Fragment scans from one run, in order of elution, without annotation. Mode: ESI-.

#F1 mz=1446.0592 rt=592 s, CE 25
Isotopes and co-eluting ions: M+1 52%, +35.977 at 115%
mass, Relative
140.0120, 6
253.2180, 100
255.2346, 13
281.2494, 33
625.2491, 5
688.5000, 17
714.5087, 31
743.4476, 4

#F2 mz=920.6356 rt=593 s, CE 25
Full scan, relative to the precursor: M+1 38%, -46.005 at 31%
mass, Relative
82.8989, 15
89.0236, 49
94.0349, 17
101.0237, 36
112.9848, 79
113.0240, 37
119.0347, 31
136.0333, 16
146.9613, 16
161.0451, 21
174.9561, 64
179.0555, 26
205.9010, 16
301.9538, 29
336.9345, 16
408.9418, 16
420.1224, 16
550.5226, 25
555.7996, 18
712.5853, 21
874.6282, 100

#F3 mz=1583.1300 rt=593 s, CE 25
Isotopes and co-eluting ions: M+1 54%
mass, Relative
113.5651, 4
117.7841, 5
118.6659, 4
241.2179, 9
255.2317, 6
263.5213, 5
265.1370, 5
281.2490, 53
282.2533, 13
303.2340, 100
304.2385, 21
327.2322, 6
478.2986, 10
537.9995, 5
764.5316, 28
765.5253, 23
882.6863, 5
1476.5411, 7

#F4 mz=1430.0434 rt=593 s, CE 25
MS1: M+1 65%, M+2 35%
mass, Relative
126.8544, 3
253.2180, 100
281.2495, 64
281.2824, 5
478.2970, 6
714.5107, 47
724.5172, 3

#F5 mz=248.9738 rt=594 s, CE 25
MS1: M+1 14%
mass, Relative
78.1129, 1
207.9765, 1
248.9739, 100

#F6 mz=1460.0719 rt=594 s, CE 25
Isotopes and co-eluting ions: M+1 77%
mass, Relative
145.0980, 4
253.2182, 100
255.2343, 4
279.2337, 8
281.2189, 2
281.2494, 62
301.9041, 11
351.1542, 4
714.5092, 54
1039.2334, 4
1066.2800, 4

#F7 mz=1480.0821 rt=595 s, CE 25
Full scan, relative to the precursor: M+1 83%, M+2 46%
mass, Relative
78.9583, 3
83.9372, 2
89.8888, 2
119.9004, 2
140.0113, 4
196.0378, 5
227.2033, 3
233.9859, 2
241.2176, 4
253.2177, 57
255.2339, 6
259.2449, 5
279.2336, 9
281.2494, 75
301.9051, 4
303.2339, 100
329.2496, 4
460.2884, 3
478.2979, 8
700.5204, 4
714.5118, 24
764.5259, 46
892.0228, 3
930.6577, 3

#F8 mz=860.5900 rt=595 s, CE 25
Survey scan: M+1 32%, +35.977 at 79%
mass, Relative
112.9847, 30
241.0128, 6
279.2350, 9
283.2413, 38
327.2341, 100
472.3187, 7
490.3367, 31
549.3138, 7
800.5591, 53

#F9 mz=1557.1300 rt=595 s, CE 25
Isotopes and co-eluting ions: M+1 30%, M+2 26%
mass, Relative
90.6678, 5
109.4386, 6
110.1264, 6
126.8060, 6
170.0927, 7
241.2187, 12
255.2347, 18
259.2447, 8
267.2331, 29
268.2375, 6
281.2492, 45
282.2530, 8
303.2339, 100
304.2361, 32
329.2501, 19
330.2547, 7
374.9139, 7
584.6385, 7
725.0349, 8
730.5423, 32
731.5461, 28
750.5422, 38
751.5474, 33
765.5375, 9
791.5449, 8

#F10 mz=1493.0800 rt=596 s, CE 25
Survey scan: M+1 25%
mass, Relative
78.9581, 3
140.0115, 4
177.1648, 2
196.0386, 4
229.1958, 8
253.2169, 2
283.2441, 41
283.2782, 3
284.2479, 14
301.9020, 6
312.3809, 2
327.2341, 100
328.2375, 32
418.2733, 10
419.2785, 4
427.0016, 2
436.2844, 31
437.2890, 9
746.5161, 52
747.5200, 58
780.8600, 2

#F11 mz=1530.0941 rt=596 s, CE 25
mass, Relative
75.6350, 3
78.9581, 7
131.9315, 3
140.0116, 6
141.2013, 3
158.8908, 3
161.8713, 3
195.6799, 3
196.0376, 6
229.1970, 6
241.2169, 3
281.2497, 26
283.2444, 47
292.9851, 3
303.2338, 77
327.2340, 100
368.9444, 4
418.2739, 10
429.7195, 3
436.2840, 29
461.9435, 3
478.2988, 3
746.5169, 85
747.5164, 6
764.5266, 34

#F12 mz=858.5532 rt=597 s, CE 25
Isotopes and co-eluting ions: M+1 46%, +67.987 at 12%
mass, Relative
112.9849, 100
216.0535, 2
263.8336, 2
281.2491, 4
329.2485, 8
588.0604, 2
832.8573, 2

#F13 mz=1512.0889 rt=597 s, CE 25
mass, Relative
78.9580, 3
80.1884, 2
140.0116, 5
194.2884, 2
196.0379, 3
229.1972, 5
259.2411, 3
281.2487, 21
282.2554, 2
283.2440, 47
303.2336, 46
304.2384, 10
327.2341, 100
418.2746, 9
436.2853, 31
444.7041, 2
451.8011, 2
478.2957, 4
746.5161, 78
747.5200, 3
759.9529, 2
764.5298, 18
765.5270, 7
766.5314, 5
802.0295, 3
1317.4886, 2

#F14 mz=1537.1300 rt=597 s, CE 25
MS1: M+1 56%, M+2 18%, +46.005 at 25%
mass, Relative
88.6387, 3
148.4137, 3
185.9866, 3
241.2176, 29
242.2211, 8
253.2175, 9
255.2338, 42
256.2363, 7
267.2336, 100
267.2658, 5
268.2372, 27
281.2498, 62
282.2532, 14
327.2352, 8
329.2502, 16
330.2514, 6
419.2716, 4
452.3918, 4
480.3129, 4
589.3878, 3
730.5422, 88
731.5462, 87
746.5104, 9
764.9417, 4
790.5452, 11
791.5557, 9
857.3339, 4

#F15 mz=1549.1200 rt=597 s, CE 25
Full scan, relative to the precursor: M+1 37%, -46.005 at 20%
mass, Relative
85.6093, 15
134.8099, 14
241.2180, 25
253.2184, 51
255.2346, 47
267.2337, 55
279.2330, 16
281.2493, 97
282.2533, 31
301.9004, 28
303.2342, 100
304.2375, 21
730.5424, 45
731.5513, 27
742.5406, 40
743.5553, 34
764.5282, 35
765.5310, 31
1230.8746, 18
1361.0824, 20
1519.0182, 21

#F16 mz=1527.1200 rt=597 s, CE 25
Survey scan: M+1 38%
mass, Relative
76.5442, 20
105.7205, 20
137.7652, 22
150.5021, 24
237.3464, 20
253.2178, 90
303.2345, 100
304.2378, 21
464.3134, 36
615.1385, 25
700.5299, 54
701.5378, 48
725.5104, 23
750.5426, 47
751.5483, 41
779.8562, 22
825.8342, 24
998.7349, 21

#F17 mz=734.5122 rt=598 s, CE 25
mass, Relative
78.9581, 2
140.0115, 3
196.0383, 2
203.1804, 2
227.2019, 100
255.2332, 6
256.2355, 2
257.2283, 8
268.2371, 3
269.2415, 2
271.2444, 5
301.2185, 47
303.2354, 7
315.2339, 26
405.2840, 2
421.2480, 2
432.2911, 3
436.2858, 5
446.3057, 2
450.2995, 9
464.3177, 8
673.0883, 1
674.5151, 31
734.5128, 15

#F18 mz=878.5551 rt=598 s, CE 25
mass, Relative
112.9849, 33
143.0741, 3
168.0421, 5
203.8525, 3
224.0702, 5
255.2341, 15
281.2496, 87
285.2600, 19
301.2179, 9
303.2338, 15
307.2658, 5
309.2829, 4
320.8304, 3
329.2497, 100
355.2642, 24
400.3450, 3
506.3297, 14
521.2426, 4
818.5754, 65

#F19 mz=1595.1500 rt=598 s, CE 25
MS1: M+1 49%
mass, Relative
127.1559, 23
253.6242, 29
279.2319, 40
281.2495, 39
301.9043, 49
303.2350, 100
305.2513, 30
350.8156, 24
430.0059, 23
744.0970, 24
751.5489, 46
768.5725, 45
798.5846, 25
902.8380, 34

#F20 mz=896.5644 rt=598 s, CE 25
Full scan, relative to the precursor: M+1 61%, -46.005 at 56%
mass, Relative
112.9848, 100
238.1477, 12

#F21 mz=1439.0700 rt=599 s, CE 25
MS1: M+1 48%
mass, Relative
87.0079, 6
87.8788, 7
142.1149, 7
229.1978, 9
283.2440, 34
284.2472, 17
327.2346, 100
328.2374, 39
357.2279, 6
418.2710, 7
420.9152, 8
436.2862, 31
437.2882, 10
644.9855, 7
746.5172, 44
747.5198, 55
1041.2074, 6

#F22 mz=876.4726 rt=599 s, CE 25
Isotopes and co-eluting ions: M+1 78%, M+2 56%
mass, Relative
111.9297, 11
152.9953, 13
164.9267, 23
223.0017, 12
223.9641, 30
241.0129, 30
281.2496, 25
283.2427, 17
295.2654, 12
301.9526, 20
327.2343, 29
431.2545, 11
457.1899, 42
520.2376, 96
560.5492, 10
593.1382, 10
706.7257, 11
820.7872, 9
876.4700, 100

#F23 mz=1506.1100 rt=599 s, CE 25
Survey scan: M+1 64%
mass, Relative
126.0450, 6
152.4606, 5
208.4356, 5
241.2191, 7
252.8336, 5
253.2178, 100
255.2337, 23
267.2332, 48
279.2331, 32
281.2504, 42
283.2424, 7
301.8991, 6
327.2335, 35
328.2370, 15
436.2854, 10
619.0179, 5
635.2281, 6
692.2029, 6
700.5333, 51
714.5143, 22
730.5463, 51
746.5153, 13
747.5209, 15
748.5316, 8
790.5441, 7
1192.1816, 5
1261.4230, 6
1371.7216, 6

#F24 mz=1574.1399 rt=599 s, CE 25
mass, Relative
92.7775, 13
112.9858, 14
241.2177, 19
255.2334, 57
267.2329, 98
279.2337, 38
281.2497, 74
301.8828, 26
305.2493, 80
415.7195, 14
730.5397, 81
768.5588, 100

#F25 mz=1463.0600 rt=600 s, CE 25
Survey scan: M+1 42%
mass, Relative
78.9583, 5
140.0120, 4
175.0415, 3
196.0391, 3
229.1972, 7
253.2173, 17
254.2223, 5
255.2326, 12
256.2361, 3
279.2338, 31
280.2383, 9
281.2490, 8
282.2541, 3
283.2444, 39
284.2477, 14
301.9540, 4
327.2342, 100
328.2376, 31
418.2749, 8
419.2769, 4
436.2858, 23
437.2903, 9
714.5145, 11
715.5158, 10
746.5149, 51
747.3693, 3
747.5193, 50
1167.9912, 2

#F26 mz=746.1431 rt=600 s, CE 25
mass, Relative
78.9579, 2
140.0110, 3
177.1644, 2
191.1805, 2
196.0387, 4
229.1964, 6
239.2381, 2
249.1864, 2
283.2441, 44
301.9438, 1
327.2342, 100
418.2736, 9
436.2845, 32

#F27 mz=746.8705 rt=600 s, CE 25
mass, Relative
78.9582, 3
107.0857, 1
121.1014, 1
140.0115, 5
147.1175, 1
175.1487, 1
177.1647, 2
191.1814, 1
196.0378, 4
229.1964, 8
239.2382, 2
249.1870, 2
283.2441, 46
284.2475, 6
301.9476, 1
327.2343, 100
328.2379, 15
375.2297, 1
418.2741, 9
436.2847, 33
437.2885, 5

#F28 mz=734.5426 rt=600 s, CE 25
mass, Relative
78.9581, 3
85.9833, 2
221.2142, 2
227.2020, 100
255.2332, 6
257.2292, 8
267.2358, 3
268.2367, 4
269.2410, 4
271.2453, 3
281.2534, 2
282.2513, 3
301.2184, 33
303.2343, 10
315.2340, 28
367.3532, 3
436.2856, 4
446.3063, 2
450.3013, 5
464.3177, 8
573.9702, 3
674.5172, 31

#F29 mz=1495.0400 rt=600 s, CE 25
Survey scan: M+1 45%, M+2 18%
mass, Relative
78.9582, 3
140.0112, 5
177.1637, 1
191.1799, 1
196.0380, 3
229.1963, 9
230.2002, 2
239.2386, 1
249.1860, 1
283.2441, 42
284.2476, 15
285.2506, 1
301.9033, 2
327.2342, 100
328.2376, 38
329.2405, 3
418.2741, 8
419.2771, 3
436.2846, 28
437.2881, 11
746.5161, 47
747.5199, 56
748.5195, 6
749.5270, 2

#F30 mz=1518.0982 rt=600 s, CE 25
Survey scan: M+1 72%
mass, Relative
78.9580, 4
91.3284, 1
108.5094, 1
140.0111, 3
196.0388, 1
211.4489, 1
229.1963, 6
253.2180, 2
283.2441, 42
284.2474, 3
314.1395, 1
327.2343, 100
328.2378, 4
330.7959, 1
344.2710, 1
418.2743, 6
436.2841, 19
444.2874, 2
462.3028, 8
746.5165, 48
747.5175, 5
748.5192, 2
772.5308, 26
1032.5406, 2
1498.5989, 2

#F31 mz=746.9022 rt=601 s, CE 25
mass, Relative
78.9581, 3
107.0861, 2
121.1013, 1
140.0114, 5
175.1486, 1
177.1644, 2
191.1794, 2
196.0377, 6
229.1963, 9
230.1996, 1
239.2393, 2
249.1867, 2
283.2440, 48
284.2471, 8
327.2343, 100
328.2373, 17
375.2336, 1
418.2743, 11
419.2782, 2
436.2848, 34
437.2892, 6

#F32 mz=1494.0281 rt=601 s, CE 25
mass, Relative
78.9582, 4
140.0113, 4
177.1644, 2
191.1810, 1
196.0379, 2
229.1971, 7
239.2384, 1
249.1871, 1
283.2441, 41
284.2476, 6
327.2342, 100
328.2375, 13
329.2412, 3
418.2739, 9
436.2847, 28
437.2892, 4
746.5162, 69
747.5186, 16
748.5228, 8

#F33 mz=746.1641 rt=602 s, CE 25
mass, Relative
78.9583, 2
121.1015, 1
140.0116, 4
177.1657, 2
191.1803, 2
196.0365, 4
217.1207, 1
229.1970, 7
239.2399, 1
249.1869, 2
283.2441, 45
327.2343, 100
418.2743, 10
436.2847, 32

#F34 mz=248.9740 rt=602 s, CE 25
mass, Relative
76.0122, 1
77.9499, 1
248.9740, 100

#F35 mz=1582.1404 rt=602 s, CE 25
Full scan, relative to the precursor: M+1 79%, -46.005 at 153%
mass, Relative
100.0923, 12
112.2873, 12
121.0303, 11
145.8895, 11
208.6452, 11
255.2345, 23
267.2344, 80
281.2507, 28
283.2420, 14
301.8719, 16
303.2329, 100
327.2355, 46
329.2500, 51
462.3036, 20
464.3209, 13
730.5458, 74
772.5318, 48
776.5588, 70
813.3899, 13

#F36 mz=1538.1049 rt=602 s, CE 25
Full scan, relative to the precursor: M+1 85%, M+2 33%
mass, Relative
78.9578, 4
140.0110, 3
146.4520, 2
152.0854, 2
163.8946, 2
225.4221, 3
229.1962, 7
255.2327, 4
256.7852, 3
261.9241, 3
267.2340, 11
281.2488, 8
283.2442, 46
301.9488, 6
303.2337, 5
327.2345, 100
329.2473, 3
418.2713, 6
436.2850, 23
578.7722, 3
730.5392, 4
731.5453, 7
746.5152, 62
772.5333, 10

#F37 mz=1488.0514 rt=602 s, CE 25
mass, Relative
78.9583, 8
82.1161, 3
140.0120, 5
196.0392, 4
229.1975, 7
253.2185, 10
255.2344, 5
279.2340, 80
280.2368, 8
281.2494, 39
282.2541, 5
283.2442, 41
327.2340, 100
414.9711, 3
418.2774, 5
436.2843, 18
444.2898, 4
461.2008, 3
462.3010, 9
588.7302, 3
714.5101, 6
740.5217, 20
741.5311, 6
742.5208, 3
746.5162, 47
772.5319, 29
818.8037, 3
915.3580, 3

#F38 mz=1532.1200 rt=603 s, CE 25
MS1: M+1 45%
mass, Relative
140.0107, 11
174.6757, 10
189.8776, 11
249.6533, 11
253.2184, 100
267.2346, 44
279.2329, 98
281.2498, 79
283.2454, 36
284.2486, 19
327.2336, 87
328.2388, 39
436.2847, 13
437.2920, 13
700.5313, 42
730.5381, 19
740.5254, 46
746.5195, 27
747.5212, 41
748.5248, 16
756.5606, 48
773.5273, 13

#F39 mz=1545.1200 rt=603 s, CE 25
mass, Relative
78.9580, 4
86.6162, 3
100.6828, 3
131.3215, 3
140.0117, 4
141.5168, 3
145.1565, 3
189.2467, 3
206.1835, 4
229.1961, 8
253.2166, 5
283.2440, 46
284.2475, 14
319.1901, 3
327.1902, 5
327.2343, 100
328.1945, 5
328.2366, 29
444.2920, 10
462.3010, 28
463.3038, 8
722.3923, 4
764.3309, 3
772.5311, 60
773.5349, 57
978.5151, 4
1149.7814, 4

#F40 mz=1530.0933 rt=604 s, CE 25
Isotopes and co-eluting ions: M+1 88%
mass, Relative
105.5234, 5
115.8584, 5
118.8382, 5
207.4371, 5
283.2423, 37
301.9508, 11
303.2345, 9
327.2342, 100
436.2864, 20
496.8494, 6
725.5258, 7
746.5176, 43
772.5331, 24
1131.3462, 6

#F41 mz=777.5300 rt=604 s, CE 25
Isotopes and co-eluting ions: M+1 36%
mass, Relative
78.9581, 7
140.0117, 10
168.0423, 6
196.0381, 5
253.2183, 38
254.2217, 26
255.2336, 17
256.2379, 11
259.2447, 6
260.2469, 5
269.2493, 67
270.2531, 46
281.2491, 5
282.2528, 6
283.2431, 29
284.2466, 24
303.2339, 100
304.2375, 78
327.2342, 59
328.2374, 59
329.2495, 39
330.2530, 36
465.3192, 5
466.2975, 10
467.2998, 9
490.3344, 11
491.3362, 15
717.5294, 25

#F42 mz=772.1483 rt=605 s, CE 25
mass, Relative
78.9580, 2
121.1015, 1
140.0113, 3
161.1336, 1
177.1642, 2
191.1803, 1
196.0378, 3
229.1965, 7
249.1865, 2
265.2545, 2
283.2442, 47
327.2342, 100
444.2902, 11
462.3009, 32

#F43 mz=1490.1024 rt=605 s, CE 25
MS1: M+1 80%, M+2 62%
mass, Relative
78.9583, 4
140.0113, 4
196.0386, 2
229.1966, 5
279.2343, 8
280.2373, 5
281.2496, 5
283.2439, 38
284.2479, 4
327.2343, 100
328.2368, 12
384.4176, 2
436.2874, 3
440.7205, 2
444.2893, 5
462.3018, 21
463.3103, 3
746.5104, 4
747.5074, 4
772.5322, 59
773.5389, 6
774.5406, 4
917.4122, 2
966.8918, 3
980.0766, 3

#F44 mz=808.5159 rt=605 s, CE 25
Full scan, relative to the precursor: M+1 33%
mass, Relative
140.0116, 3
248.1812, 2
253.2187, 9
267.2360, 4
279.2339, 100
281.2499, 55
282.2522, 3
307.0359, 3
478.2913, 3
702.5483, 3
740.5249, 32

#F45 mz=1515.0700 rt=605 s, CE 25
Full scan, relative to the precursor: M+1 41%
mass, Relative
83.1495, 8
94.4214, 8
99.4702, 9
153.3211, 8
236.1569, 8
279.2337, 98
280.2369, 42
281.2492, 60
282.2537, 24
283.2442, 43
284.2474, 16
287.4775, 10
289.2436, 9
327.2345, 100
328.2379, 32
359.1042, 8
394.2790, 8
444.2908, 9
462.3032, 15
463.3032, 9
740.5292, 23
741.5295, 26
747.5269, 10
772.5361, 25
773.5369, 47
1129.5419, 9
1182.5643, 9
1426.4662, 8

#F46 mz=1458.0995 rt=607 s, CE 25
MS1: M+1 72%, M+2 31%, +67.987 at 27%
mass, Relative
279.2341, 100
280.2384, 8
281.2492, 59
281.2820, 4
282.2522, 4
301.9479, 5
478.2951, 4
740.5252, 41
869.6083, 3
1031.6512, 3

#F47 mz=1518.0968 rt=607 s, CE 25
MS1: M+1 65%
mass, Relative
78.8499, 4
100.1008, 3
135.1940, 4
190.8608, 4
207.6107, 4
215.5948, 5
229.1962, 5
232.6922, 4
253.2166, 6
281.2487, 7
283.2432, 31
327.2343, 100
436.2855, 10
444.2903, 5
462.2987, 9
579.1640, 5
746.5180, 45
772.5329, 28
773.5294, 6
910.4941, 4
1235.3444, 4

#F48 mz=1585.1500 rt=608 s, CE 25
mass, Relative
80.8777, 27
92.3726, 21
104.6992, 29
109.1953, 21
110.6140, 19
134.0375, 24
152.9951, 29
267.2334, 67
281.2495, 95
283.2671, 32
301.9001, 66
303.2346, 100
304.2388, 47
419.2585, 28
521.5610, 27
526.0036, 23
684.2520, 26
752.5606, 74
753.5707, 48
756.5560, 65
757.5596, 59
930.7305, 23

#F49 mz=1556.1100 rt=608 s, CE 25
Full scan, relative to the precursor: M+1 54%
mass, Relative
77.0275, 12
95.3221, 13
98.9953, 13
106.1790, 14
171.9931, 14
195.9095, 13
217.8271, 17
253.2176, 70
254.2201, 14
280.2384, 20
283.2433, 23
301.8824, 14
301.9116, 15
303.2331, 53
304.2348, 15
325.3401, 15
327.2341, 100
457.8911, 15
471.1500, 14
702.5474, 46
728.5679, 27
746.5228, 25
752.5600, 16
772.5309, 45
778.5775, 27
1241.7543, 18
1325.5334, 22
1520.1156, 16

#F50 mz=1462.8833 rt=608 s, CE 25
mass, Relative
87.0079, 52
89.0239, 11
100.0400, 8
101.0238, 10
113.0237, 12
126.0559, 9
142.0504, 9
283.2460, 7
290.0887, 100
327.2344, 9
394.4719, 8
420.1396, 7
522.9105, 7
639.5573, 8
1462.8755, 22

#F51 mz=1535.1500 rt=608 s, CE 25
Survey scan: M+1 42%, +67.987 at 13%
mass, Relative
75.1021, 9
77.8769, 8
79.6622, 9
90.0511, 9
108.7472, 9
253.2174, 100
254.2204, 35
267.2334, 82
268.2366, 22
279.2338, 38
281.2494, 98
282.2529, 31
396.9380, 10
702.5464, 66
703.5541, 58
741.5358, 20
756.5571, 54
757.5632, 55

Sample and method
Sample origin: Homo sapiens
Mass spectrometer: ABI Sciex 6600 TripleTOF
Study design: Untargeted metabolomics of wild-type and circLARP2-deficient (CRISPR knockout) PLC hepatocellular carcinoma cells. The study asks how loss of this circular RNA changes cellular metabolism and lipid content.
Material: Cultured cells
Strain: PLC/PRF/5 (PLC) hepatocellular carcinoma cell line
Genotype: wild type
Run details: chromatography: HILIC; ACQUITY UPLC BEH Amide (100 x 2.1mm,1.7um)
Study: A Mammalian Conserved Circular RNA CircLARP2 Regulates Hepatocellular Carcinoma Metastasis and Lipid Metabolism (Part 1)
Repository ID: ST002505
